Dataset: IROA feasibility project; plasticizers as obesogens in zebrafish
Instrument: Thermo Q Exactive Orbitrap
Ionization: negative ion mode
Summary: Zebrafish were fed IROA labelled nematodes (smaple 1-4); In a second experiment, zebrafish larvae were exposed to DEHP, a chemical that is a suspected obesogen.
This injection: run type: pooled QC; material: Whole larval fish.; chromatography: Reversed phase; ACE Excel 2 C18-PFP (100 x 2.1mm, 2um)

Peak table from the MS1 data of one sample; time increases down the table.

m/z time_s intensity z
83.036 585 1.9e4 -
92.007 586 7.9e4 -
309.100 586 2.9e4 -
85.004 588 9.9e4 -
121.944 588 1.6e4 -
112.998 588 7.9e4 -
213.114 589 1.9e4 -
83.036 589 1.7e4 -
127.077 590 1.9e4 -
129.976 590 1.1e5 -
223.095 592 4.8e4 1
187.134 593 3.4e4 -
343.213 593 4.3e4 1
185.082 593 1.8e4 -
228.994 594 3.2e4 -
83.036 594 1.7e4 -
92.025 594 5.7e4 -
119.947 594 4.3e4 -
90.999 595 2.6e4 -
85.004 596 9.1e4 -
92.007 596 8.2e4 -
78.958 596 1.8e4 -
253.108 596 2.4e4 -
185.056 596 1.6e4 -
277.024 597 1.3e5 1
97.059 597 6.6e4 -
112.989 597 6.3e4 -
199.008 597 1.1e5 1
271.008 597 4.9e4 1
247.064 597 2.5e4 -
267.053 597 1.6e4 -
304.082 597 1.3e5 -
112.979 597 2.0e4 -
210.040 598 4.8e4 1
208.031 598 4.2e4 -
227.030 598 2.5e4 -
139.037 598 1.7e4 -
241.107 598 5.1e4 1
225.020 598 2.5e4 -
137.024 599 9.0e4 1
